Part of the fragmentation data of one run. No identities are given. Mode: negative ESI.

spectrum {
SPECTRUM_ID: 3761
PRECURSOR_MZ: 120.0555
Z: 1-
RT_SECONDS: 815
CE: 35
Peak m/z	Abundance
61.9871	6
65.0132	3
71.0286	2
78.9490	3
79.0288	4
79.0313	2
86.0283	2
100.9988	2
103.9064	2
120.0555	100
}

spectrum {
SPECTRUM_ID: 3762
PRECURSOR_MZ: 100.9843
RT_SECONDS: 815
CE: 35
Peak m/z	Abundance
56.9946	61
58.0286	22
60.9919	13
69.0996	14
74.9925	100
}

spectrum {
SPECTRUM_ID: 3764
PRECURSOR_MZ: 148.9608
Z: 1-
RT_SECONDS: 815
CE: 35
Peak m/z	Abundance
74.9925	62
148.9608	100
}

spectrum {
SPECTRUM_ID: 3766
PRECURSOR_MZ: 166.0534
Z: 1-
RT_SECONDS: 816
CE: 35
Peak m/z	Abundance
79.9561	47
80.9640	4
122.0236	3
124.0505	3
166.0535	100
}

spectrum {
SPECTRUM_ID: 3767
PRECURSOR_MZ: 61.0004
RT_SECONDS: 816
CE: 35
Peak m/z	Abundance
60.9919	100
}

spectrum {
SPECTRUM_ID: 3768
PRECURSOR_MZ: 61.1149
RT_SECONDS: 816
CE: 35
Peak m/z	Abundance
60.9918	100
}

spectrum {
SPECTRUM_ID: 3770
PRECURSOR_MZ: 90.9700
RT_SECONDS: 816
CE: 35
Peak m/z	Abundance
50.0024	3
56.9223	1
74.9895	8
90.9700	100
}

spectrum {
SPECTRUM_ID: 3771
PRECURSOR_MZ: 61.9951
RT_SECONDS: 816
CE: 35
Peak m/z	Abundance
61.9871	100
61.9951	24
}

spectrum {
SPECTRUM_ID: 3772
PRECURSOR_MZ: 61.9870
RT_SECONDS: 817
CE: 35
Peak m/z	Abundance
60.9918	1
61.9871	100
61.9951	24
}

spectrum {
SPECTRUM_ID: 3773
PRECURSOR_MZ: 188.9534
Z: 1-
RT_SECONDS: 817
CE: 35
Peak m/z	Abundance
74.9925	9
76.9901	6
90.9701	44
132.9832	37
134.9806	7
148.9603	5
150.9583	42
164.9385	100
176.9374	5
}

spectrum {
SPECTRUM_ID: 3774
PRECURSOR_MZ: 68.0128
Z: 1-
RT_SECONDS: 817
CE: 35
Peak m/z	Abundance
50.0024	39
65.9973	3
68.0129	100
}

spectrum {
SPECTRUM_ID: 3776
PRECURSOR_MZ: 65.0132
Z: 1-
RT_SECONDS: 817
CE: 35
Peak m/z	Abundance
64.0054	2
64.9690	2
65.0133	100
}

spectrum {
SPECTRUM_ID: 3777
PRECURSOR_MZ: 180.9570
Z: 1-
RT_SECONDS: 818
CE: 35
Peak m/z	Abundance
74.9925	100
93.0331	4
140.9645	46
158.9752	14
}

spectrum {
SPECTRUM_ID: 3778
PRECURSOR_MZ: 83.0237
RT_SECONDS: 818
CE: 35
Peak m/z	Abundance
65.0133	1
66.9579	1
68.0002	1
75.9287	1
83.0238	100
}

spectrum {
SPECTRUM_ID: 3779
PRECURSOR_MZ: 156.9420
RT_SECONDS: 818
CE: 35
Peak m/z	Abundance
74.9925	15
90.9701	100
92.0493	6
93.0527	37
130.0400	8
133.9840	8
156.9423	6
}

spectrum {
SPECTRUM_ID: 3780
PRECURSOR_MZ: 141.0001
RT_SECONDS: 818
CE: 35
Peak m/z	Abundance
74.9925	100
}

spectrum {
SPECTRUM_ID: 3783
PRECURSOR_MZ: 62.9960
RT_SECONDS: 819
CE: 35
Peak m/z	Abundance
62.9961	100
}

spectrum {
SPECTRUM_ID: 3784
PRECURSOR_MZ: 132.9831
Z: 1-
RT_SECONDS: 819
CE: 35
Peak m/z	Abundance
71.0126	24
72.9918	4
74.9925	9
75.0074	2
89.0231	4
92.9999	3
115.0024	44
132.9832	100
}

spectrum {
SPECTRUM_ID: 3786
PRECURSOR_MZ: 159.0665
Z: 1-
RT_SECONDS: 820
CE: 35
Peak m/z	Abundance
65.0132	35
74.9925	86
76.9900	21
78.9176	100
90.9701	11
91.0289	9
93.0527	16
106.0398	58
118.0397	18
132.0557	41
132.9833	12
135.9815	9
140.9645	10
159.0664	55
}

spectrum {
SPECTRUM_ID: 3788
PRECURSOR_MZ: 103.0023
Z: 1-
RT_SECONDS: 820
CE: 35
Peak m/z	Abundance
55.9706	5
59.0126	100
72.8839	6
74.9926	27
74.9947	4
76.9901	6
103.0024	7
}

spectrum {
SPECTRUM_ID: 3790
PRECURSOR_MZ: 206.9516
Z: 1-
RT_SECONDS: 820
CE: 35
Peak m/z	Abundance
74.9926	2
132.9832	7
148.9609	1
188.9406	1
206.9518	100
}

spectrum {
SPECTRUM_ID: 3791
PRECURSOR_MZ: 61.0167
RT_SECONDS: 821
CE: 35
Peak m/z	Abundance
60.9918	100
}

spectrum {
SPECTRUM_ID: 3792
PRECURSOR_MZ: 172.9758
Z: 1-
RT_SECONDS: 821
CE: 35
Peak m/z	Abundance
74.9925	48
90.9701	17
132.0555	7
132.9832	100
146.0350	5
154.9464	20
154.9588	4
172.9760	83
}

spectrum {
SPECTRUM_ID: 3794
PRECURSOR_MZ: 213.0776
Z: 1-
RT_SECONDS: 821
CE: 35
Peak m/z	Abundance
63.9612	10
64.9690	19
92.0493	3
93.0527	3
136.0427	2
137.0464	2
141.0005	4
142.0042	4
147.0999	7
148.1122	1
149.1155	11
156.0115	1
157.0155	2
213.0780	100
}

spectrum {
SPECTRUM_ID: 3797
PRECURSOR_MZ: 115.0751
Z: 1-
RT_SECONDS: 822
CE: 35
Peak m/z	Abundance
51.0724	6
71.0125	32
71.0490	10
73.0394	19
74.0947	6
74.9926	50
76.0078	6
115.0753	100
}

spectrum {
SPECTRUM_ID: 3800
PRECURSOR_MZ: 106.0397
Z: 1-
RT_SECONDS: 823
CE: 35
Peak m/z	Abundance
59.9953	1
64.0180	10
65.0133	15
79.0289	1
106.0398	100
}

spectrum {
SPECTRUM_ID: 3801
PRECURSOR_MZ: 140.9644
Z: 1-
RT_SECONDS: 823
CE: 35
Peak m/z	Abundance
74.9926	100
}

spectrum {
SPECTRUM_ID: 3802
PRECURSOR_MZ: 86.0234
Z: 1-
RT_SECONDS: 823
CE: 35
Peak m/z	Abundance
55.0388	10
63.0532	11
63.0610	10
86.0235	100
}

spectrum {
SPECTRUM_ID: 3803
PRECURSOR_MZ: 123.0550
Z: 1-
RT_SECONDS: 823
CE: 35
Peak m/z	Abundance
58.0286	15
60.9919	11
64.0180	15
78.9578	10
79.0202	9
81.0445	81
82.0286	28
105.9436	12
123.0552	100
}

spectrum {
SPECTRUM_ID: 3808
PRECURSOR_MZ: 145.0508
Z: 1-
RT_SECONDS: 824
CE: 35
Peak m/z	Abundance
57.8884	4
77.0133	8
79.0573	6
83.0490	6
107.9064	5
118.0399	100
145.0509	39
}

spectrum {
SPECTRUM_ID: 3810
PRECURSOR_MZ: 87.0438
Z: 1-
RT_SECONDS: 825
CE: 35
Peak m/z	Abundance
54.8752	6
63.7022	5
69.3455	6
75.4806	6
79.8588	6
82.7067	6
83.2557	8
87.0439	100
}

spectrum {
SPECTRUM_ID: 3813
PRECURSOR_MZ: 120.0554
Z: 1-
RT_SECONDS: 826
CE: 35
Peak m/z	Abundance
61.9872	5
65.0134	3
79.0289	5
94.9917	2
120.0555	100
}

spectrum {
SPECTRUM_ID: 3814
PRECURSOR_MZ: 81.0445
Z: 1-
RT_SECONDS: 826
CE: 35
Peak m/z	Abundance
64.0180	6
65.0133	19
78.9578	3
81.0445	100
}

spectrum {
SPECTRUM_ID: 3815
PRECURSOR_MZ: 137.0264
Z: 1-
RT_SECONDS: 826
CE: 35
Peak m/z	Abundance
74.0226	44
74.9986	13
78.9578	8
79.1012	6
82.0899	5
85.0657	5
92.0333	6
93.0335	9
96.0763	6
100.8600	5
119.0159	100
137.0269	25
}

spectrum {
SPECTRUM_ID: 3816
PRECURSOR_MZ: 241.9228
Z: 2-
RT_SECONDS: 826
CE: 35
Peak m/z	Abundance
74.9925	95
75.9933	15
215.9431	31
216.4441	19
225.1502	12
228.9046	13
228.9328	100
229.4334	29
230.1563	12
241.9226	88
250.9386	18
251.4409	12
259.7429	13
260.5854	12
}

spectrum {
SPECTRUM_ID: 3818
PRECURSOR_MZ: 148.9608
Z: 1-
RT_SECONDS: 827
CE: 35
Peak m/z	Abundance
74.9925	53
148.9608	100
}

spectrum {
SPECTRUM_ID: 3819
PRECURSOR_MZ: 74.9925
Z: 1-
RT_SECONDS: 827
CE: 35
Peak m/z	Abundance
74.9925	100
}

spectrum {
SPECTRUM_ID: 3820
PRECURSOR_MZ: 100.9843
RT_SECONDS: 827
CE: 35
Peak m/z	Abundance
56.9946	47
58.0286	27
60.9919	21
74.9926	100
79.0768	11
84.0328	9
}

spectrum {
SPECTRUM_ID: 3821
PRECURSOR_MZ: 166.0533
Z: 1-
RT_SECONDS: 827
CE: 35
Peak m/z	Abundance
79.9561	47
80.9639	4
124.0506	2
166.0535	100
}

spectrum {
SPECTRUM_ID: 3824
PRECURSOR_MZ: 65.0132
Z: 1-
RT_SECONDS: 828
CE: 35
Peak m/z	Abundance
64.0054	3
64.0887	1
64.9690	1
65.0133	100
}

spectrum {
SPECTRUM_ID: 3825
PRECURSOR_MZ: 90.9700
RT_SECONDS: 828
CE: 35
Peak m/z	Abundance
50.0024	5
63.9946	1
64.0054	1
64.0181	1
74.9895	10
90.9701	100
}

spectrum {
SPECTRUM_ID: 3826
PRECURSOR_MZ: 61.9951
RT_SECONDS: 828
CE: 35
Peak m/z	Abundance
61.9871	100
61.9951	25
}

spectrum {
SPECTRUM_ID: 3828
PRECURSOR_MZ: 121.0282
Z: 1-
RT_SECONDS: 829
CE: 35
Peak m/z	Abundance
57.0377	12
65.9973	27
83.0786	12
93.0335	75
94.0288	14
94.9918	46
100.0262	12
121.0285	100
}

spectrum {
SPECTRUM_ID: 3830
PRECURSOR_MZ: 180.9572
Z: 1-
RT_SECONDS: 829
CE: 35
Peak m/z	Abundance
74.9925	100
140.9644	49
158.9753	14
180.9570	4
}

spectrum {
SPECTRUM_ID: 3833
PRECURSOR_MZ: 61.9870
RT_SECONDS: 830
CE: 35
Peak m/z	Abundance
60.9919	1
61.9871	100
61.9951	26
}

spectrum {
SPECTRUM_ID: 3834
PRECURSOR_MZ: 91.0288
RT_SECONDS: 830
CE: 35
Peak m/z	Abundance
50.0024	19
64.0180	5
74.9895	56
91.0289	100
}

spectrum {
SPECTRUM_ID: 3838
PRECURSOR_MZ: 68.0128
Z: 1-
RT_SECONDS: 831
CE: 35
Peak m/z	Abundance
50.0024	41
65.9972	3
68.0129	100
}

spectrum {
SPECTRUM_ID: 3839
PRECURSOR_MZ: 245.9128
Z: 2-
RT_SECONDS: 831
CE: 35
Peak m/z	Abundance
74.9925	61
219.9340	32
219.9446	15
228.4510	14
232.9232	100
233.4238	29
241.4406	11
241.9394	34
242.4401	11
245.9127	11
254.4315	11
254.9294	34
255.4288	13
338.8955	16
}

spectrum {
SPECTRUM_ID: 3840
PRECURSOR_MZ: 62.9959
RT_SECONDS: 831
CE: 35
Peak m/z	Abundance
60.9918	1
62.9961	100
}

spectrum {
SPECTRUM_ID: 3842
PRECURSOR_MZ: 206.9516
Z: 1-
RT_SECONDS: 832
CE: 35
Peak m/z	Abundance
74.9926	2
132.9833	7
140.9648	1
188.9409	1
206.9518	100
}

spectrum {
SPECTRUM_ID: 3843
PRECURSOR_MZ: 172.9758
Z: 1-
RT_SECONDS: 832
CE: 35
Peak m/z	Abundance
74.9925	51
90.9701	19
132.0556	6
132.9832	100
154.9464	18
154.9583	5
172.9759	84
}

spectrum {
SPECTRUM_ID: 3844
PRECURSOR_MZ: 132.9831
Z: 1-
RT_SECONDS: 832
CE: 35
Peak m/z	Abundance
65.0133	1
71.0125	4
74.9925	9
89.0232	1
91.0288	1
93.0000	4
106.0398	1
115.0024	7
132.9832	100
}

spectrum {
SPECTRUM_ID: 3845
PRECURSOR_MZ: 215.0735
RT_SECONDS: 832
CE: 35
Peak m/z	Abundance
65.9570	11
66.9648	19
74.9925	3
93.0527	4
138.0384	3
142.9962	4
143.9998	5
144.0079	4
147.0999	7
148.9609	26
149.1155	12
174.9403	6
192.9510	4
215.0736	100
}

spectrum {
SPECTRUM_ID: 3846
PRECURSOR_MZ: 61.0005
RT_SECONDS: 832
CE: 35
Peak m/z	Abundance
60.9918	100
}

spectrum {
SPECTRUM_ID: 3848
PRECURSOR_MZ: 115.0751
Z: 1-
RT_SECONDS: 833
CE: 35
Peak m/z	Abundance
53.9276	4
56.0146	4
56.9738	4
66.9883	5
69.9515	4
71.0126	16
71.0489	13
72.9454	5
73.0394	10
73.0434	5
74.9101	4
74.9925	56
75.9934	4
115.0752	100
}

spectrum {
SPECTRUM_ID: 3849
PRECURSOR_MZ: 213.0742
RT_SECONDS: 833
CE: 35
Peak m/z	Abundance
63.9612	9
64.9690	20
65.9684	2
92.0493	3
93.0526	3
136.0427	2
141.0005	3
142.0041	5
147.0998	7
148.1122	1
149.1155	12
156.0116	2
157.0153	2
213.0779	100
}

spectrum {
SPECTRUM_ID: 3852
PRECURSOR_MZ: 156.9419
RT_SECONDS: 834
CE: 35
Peak m/z	Abundance
74.9925	15
90.9701	100
92.0493	6
93.0526	32
130.0399	10
133.9840	7
156.9423	5
}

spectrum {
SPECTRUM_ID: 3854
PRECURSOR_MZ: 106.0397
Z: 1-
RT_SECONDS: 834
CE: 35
Peak m/z	Abundance
59.9952	1
64.0180	10
65.0132	14
79.0289	1
106.0398	100
}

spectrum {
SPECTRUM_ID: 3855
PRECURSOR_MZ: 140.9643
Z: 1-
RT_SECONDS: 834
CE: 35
Peak m/z	Abundance
63.9612	4
74.9925	100
}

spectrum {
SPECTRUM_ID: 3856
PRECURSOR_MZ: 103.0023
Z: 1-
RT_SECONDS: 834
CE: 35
Peak m/z	Abundance
57.0335	15
59.0125	100
64.8915	14
69.0590	15
72.0299	15
74.9926	58
76.9900	24
91.9149	14
}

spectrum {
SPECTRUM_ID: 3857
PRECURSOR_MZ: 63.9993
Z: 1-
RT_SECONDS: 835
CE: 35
Peak m/z	Abundance
63.9612	3
63.9914	100
63.9994	27
}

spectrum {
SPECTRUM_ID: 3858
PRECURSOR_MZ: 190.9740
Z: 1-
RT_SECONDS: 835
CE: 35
Peak m/z	Abundance
74.9926	1
76.9901	1
90.9701	4
132.9832	2
134.9807	1
150.9583	4
164.9385	10
190.9741	100
}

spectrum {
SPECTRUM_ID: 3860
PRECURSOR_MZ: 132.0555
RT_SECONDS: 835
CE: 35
Peak m/z	Abundance
58.0869	5
64.0180	7
65.0133	14
67.0289	72
71.0126	7
74.9925	26
77.0133	6
81.0446	21
88.0391	9
91.0289	100
93.0002	6
105.0445	32
115.0023	7
132.0556	82
}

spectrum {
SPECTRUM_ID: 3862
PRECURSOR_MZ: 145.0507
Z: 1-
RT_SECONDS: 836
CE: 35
Peak m/z	Abundance
65.0133	7
69.0052	5
69.0864	6
77.0133	7
82.0002	5
101.0599	5
118.0399	100
145.0509	46
}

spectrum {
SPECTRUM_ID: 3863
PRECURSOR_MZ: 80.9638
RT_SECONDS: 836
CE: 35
Peak m/z	Abundance
63.9351	1
64.0179	4
65.0132	13
78.9577	2
80.9639	100
}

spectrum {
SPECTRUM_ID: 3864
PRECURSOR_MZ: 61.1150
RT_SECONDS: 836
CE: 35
Peak m/z	Abundance
60.9918	100
}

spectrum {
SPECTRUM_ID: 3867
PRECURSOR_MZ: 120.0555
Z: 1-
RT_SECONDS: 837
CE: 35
Peak m/z	Abundance
58.9913	2
61.9871	6
65.0132	3
65.9972	3
69.0110	2
79.0290	3
79.0449	2
83.9640	3
120.0555	100
}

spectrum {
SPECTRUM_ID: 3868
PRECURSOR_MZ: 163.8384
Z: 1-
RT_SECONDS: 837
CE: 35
Peak m/z	Abundance
82.0398	23
90.9701	100
121.0283	52
149.0084	33
}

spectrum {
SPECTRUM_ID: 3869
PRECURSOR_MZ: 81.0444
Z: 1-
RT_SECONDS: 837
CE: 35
Peak m/z	Abundance
64.0181	5
65.0132	15
78.9577	2
81.0445	100
}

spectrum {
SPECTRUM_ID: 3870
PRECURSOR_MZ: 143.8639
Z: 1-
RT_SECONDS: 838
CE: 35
Peak m/z	Abundance
67.0030	20
99.9245	100
}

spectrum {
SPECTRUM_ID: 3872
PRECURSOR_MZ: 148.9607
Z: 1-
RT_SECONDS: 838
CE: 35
Peak m/z	Abundance
74.9925	56
148.9608	100
}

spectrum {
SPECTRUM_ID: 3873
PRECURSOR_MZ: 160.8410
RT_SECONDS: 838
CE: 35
Peak m/z	Abundance
65.0132	12
80.9155	100
85.0283	13
94.9630	15
134.0349	26
}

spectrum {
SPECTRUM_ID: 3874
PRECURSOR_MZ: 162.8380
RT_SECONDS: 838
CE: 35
Peak m/z	Abundance
56.9946	16
82.0398	32
96.1286	11
121.0396	30
121.0507	100
124.0966	14
132.8325	11
136.0505	15
}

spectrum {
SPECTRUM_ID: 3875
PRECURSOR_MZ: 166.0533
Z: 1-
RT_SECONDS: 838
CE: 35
Peak m/z	Abundance
79.9561	46
80.9639	4
124.0506	2
166.0535	100
}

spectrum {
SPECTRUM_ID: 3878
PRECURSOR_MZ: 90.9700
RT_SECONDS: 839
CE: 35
Peak m/z	Abundance
50.0023	3
61.9254	1
74.9895	9
78.0066	1
90.9701	100
}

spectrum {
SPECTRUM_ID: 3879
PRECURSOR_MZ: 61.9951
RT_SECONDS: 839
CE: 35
Peak m/z	Abundance
61.9871	100
61.9951	26
}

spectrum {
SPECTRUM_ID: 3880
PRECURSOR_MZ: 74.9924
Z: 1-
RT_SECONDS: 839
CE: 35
Peak m/z	Abundance
74.9925	100
}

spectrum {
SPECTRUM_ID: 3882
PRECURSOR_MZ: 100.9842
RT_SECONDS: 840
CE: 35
Peak m/z	Abundance
56.9945	62
58.0286	31
60.9918	27
74.9925	100
}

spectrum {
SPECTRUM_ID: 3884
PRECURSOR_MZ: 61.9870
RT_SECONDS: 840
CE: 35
Peak m/z	Abundance
61.9871	100
61.9951	27
}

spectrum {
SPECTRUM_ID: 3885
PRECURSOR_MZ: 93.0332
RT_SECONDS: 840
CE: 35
Peak m/z	Abundance
65.0132	7
65.0385	1
65.9972	2
66.0167	2
66.0337	1
73.0101	5
74.9895	2
87.9005	1
90.9701	3
93.0333	100
}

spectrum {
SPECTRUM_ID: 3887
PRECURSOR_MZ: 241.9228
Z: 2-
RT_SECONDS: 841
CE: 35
Peak m/z	Abundance
57.3700	13
74.9924	86
75.9934	21
149.9684	14
175.9740	19
202.9541	20
215.9433	51
228.9328	94
228.9444	20
229.4329	27
241.9227	100
250.9388	14
251.4391	15
330.9119	13
}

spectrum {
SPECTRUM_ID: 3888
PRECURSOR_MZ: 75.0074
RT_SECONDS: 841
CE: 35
Peak m/z	Abundance
59.9660	100
}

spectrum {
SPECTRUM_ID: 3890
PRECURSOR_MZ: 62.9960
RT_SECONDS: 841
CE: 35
Peak m/z	Abundance
60.9918	1
62.9961	100
}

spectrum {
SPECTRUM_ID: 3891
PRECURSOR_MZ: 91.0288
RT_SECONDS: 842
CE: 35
Peak m/z	Abundance
50.0024	22
59.9661	5
74.9894	55
91.0289	100
}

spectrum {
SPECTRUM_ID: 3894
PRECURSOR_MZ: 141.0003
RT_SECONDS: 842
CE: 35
Peak m/z	Abundance
74.9926	100
}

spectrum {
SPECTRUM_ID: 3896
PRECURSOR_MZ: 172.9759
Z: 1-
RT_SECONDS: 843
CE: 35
Peak m/z	Abundance
74.9925	49
90.9700	17
132.0556	5
132.9832	100
154.9464	18
172.9759	86
}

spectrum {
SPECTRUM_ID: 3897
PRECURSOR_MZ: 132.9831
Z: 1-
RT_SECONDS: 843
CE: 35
Peak m/z	Abundance
65.0132	1
71.0125	1
74.9925	9
91.0288	1
92.0241	1
93.0000	4
106.0398	2
115.0024	3
132.9832	100
}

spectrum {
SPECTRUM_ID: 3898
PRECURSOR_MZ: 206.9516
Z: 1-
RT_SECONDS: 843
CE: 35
Peak m/z	Abundance
74.9925	2
132.9832	7
148.9608	1
188.9404	1
206.9518	100
}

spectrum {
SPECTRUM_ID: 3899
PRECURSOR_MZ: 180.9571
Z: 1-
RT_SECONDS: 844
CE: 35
Peak m/z	Abundance
74.9926	100
140.9645	48
158.9753	16
}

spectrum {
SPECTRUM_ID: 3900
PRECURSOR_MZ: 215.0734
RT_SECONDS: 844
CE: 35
Peak m/z	Abundance
65.9570	10
66.9648	21
74.9925	4
92.0492	3
93.0527	4
142.9966	3
143.9996	5
144.0079	4
147.0999	9
148.9608	27
149.1155	11
174.9403	7
192.9511	5
215.0735	100
}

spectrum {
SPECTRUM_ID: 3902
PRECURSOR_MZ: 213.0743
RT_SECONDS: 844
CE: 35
Peak m/z	Abundance
63.9612	11
64.9690	21
92.0493	3
93.0527	3
136.0427	3
137.0462	2
141.0005	3
142.0041	5
147.0998	8
148.1123	2
149.1154	11
156.0115	2
157.0152	2
213.0779	100
}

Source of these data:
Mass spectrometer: Q Exactive
Preparation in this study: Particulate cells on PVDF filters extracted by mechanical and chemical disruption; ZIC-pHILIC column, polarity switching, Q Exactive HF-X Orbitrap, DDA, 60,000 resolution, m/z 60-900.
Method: HILIC negative mode DDA
Latitude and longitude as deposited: 48.15 N, 123.01 W
Treatment: 13C7,15N-labelled homarine
Material: marine particulate matter on filter
Setting: Puget Sound seawater, 8 m depth, summer
Time: 24 hours
Dose: 90 nM
Project: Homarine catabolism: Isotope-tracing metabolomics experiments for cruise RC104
